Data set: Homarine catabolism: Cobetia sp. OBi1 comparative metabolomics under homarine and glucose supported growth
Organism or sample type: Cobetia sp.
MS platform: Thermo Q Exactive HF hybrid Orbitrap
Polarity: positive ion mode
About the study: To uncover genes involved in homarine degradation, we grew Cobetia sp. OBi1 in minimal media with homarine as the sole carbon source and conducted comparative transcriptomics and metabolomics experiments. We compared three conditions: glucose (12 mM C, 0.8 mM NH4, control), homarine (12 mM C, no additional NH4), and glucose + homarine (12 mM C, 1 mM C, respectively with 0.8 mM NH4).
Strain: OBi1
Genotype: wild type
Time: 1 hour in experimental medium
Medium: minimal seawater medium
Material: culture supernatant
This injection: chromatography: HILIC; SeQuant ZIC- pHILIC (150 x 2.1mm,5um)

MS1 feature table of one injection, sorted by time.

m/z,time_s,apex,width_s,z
85.040,588,1.7e4,14,-
158.154,589,1.4e5,45,-
250.051,589,1.4e5,96,-
102.128,589,8.3e4,51,-
124.100,589,1.8e4,10,-
145.097,589,4.3e4,72,-
142.004,589,1.9e4,17,-
299.044,590,3.5e4,59,-
216.095,590,2.9e4,16,-
112.095,590,2.2e4,34,-
160.097,590,2.2e4,23,-
140.126,590,2.0e4,31,-
247.167,590,2.0e4,5,-
437.044,590,1.9e4,42,-
153.077,590,1.9e4,42,-
167.155,591,6.3e4,127,-
282.031,591,2.0e4,24,-
224.129,591,1.9e4,8,-
115.123,592,1.1e5,158,-
235.081,592,5.2e4,36,-
369.135,592,2.9e4,29,-
356.881,593,2.9e4,59,-
164.137,593,2.4e4,177,-
146.093,593,2.0e4,14,-
220.170,593,1.8e4,16,-
122.060,593,1.7e4,17,-
204.123,594,9.0e4,19,-
270.149,594,4.0e4,40,-
230.140,594,2.4e4,58,-
218.103,594,2.3e4,20,-
140.107,594,2.0e4,22,-
231.077,594,1.9e4,14,-
371.093,594,1.8e4,11,-
398.040,594,1.7e4,17,-
88.113,595,3.8e4,91,-
179.064,595,2.3e4,27,-
128.082,596,2.6e4,79,-
71.050,596,1.9e4,18,-
460.270,596,1.7e4,18,-
375.938,597,3.1e4,64,-
340.268,597,2.3e4,43,-
203.103,597,1.9e4,8,-
521.169,597,1.8e4,20,-
147.081,597,1.8e4,13,-
603.204,597,1.7e4,15,-
146.081,598,9.6e4,19,-
157.170,598,3.8e4,45,-
199.054,598,2.4e4,42,-
136.062,598,2.1e4,58,-
129.139,598,1.9e4,9,-
340.349,598,1.8e4,22,-
343.173,598,1.7e4,19,-
101.108,599,2.3e4,33,-
371.327,599,2.1e4,27,-
134.081,600,1.3e5,18,-
117.103,600,2.4e4,9,-
133.064,600,2.3e4,87,-
131.082,601,7.0e4,25,-
120.056,601,1.9e4,6,-
129.077,602,2.1e4,71,-
107.050,602,1.4e5,34,1
106.053,602,4.0e4,34,-
159.157,602,1.8e4,5,-
119.061,603,2.6e4,98,-
273.127,603,2.3e4,31,-
140.144,603,2.3e4,115,-
227.089,604,2.2e4,8,-
244.264,604,1.9e4,23,-
205.069,606,5.7e4,18,-
240.143,606,3.9e4,39,-
162.076,606,3.4e4,26,-
436.343,606,1.9e4,13,-
198.001,606,1.9e4,32,-
200.969,607,2.6e4,64,-
314.147,607,2.3e4,59,-
126.103,607,1.9e4,16,-
180.982,607,1.7e4,32,-
536.166,608,2.1e4,22,-
511.069,608,1.9e4,32,-
721.507,608,1.8e4,19,-
135.077,609,2.5e4,128,-
139.087,609,2.4e4,144,-
375.157,609,2.2e4,31,-
216.067,609,1.7e4,11,-
101.080,610,2.4e4,38,-
78.956,610,1.9e4,49,-
282.031,610,1.8e4,11,-
167.093,610,1.7e4,23,-
94.042,611,4.8e4,27,-
335.979,611,2.5e4,58,-
159.149,611,2.2e4,5,-
299.155,611,1.8e4,7,-
346.198,612,3.8e4,11,-
149.060,612,2.8e4,12,-
294.973,612,1.8e4,20,-
128.107,612,1.7e4,25,-
93.045,614,4.1e4,71,-
164.092,614,2.0e4,17,-
126.055,614,2.9e4,146,-
144.928,614,2.7e4,31,-
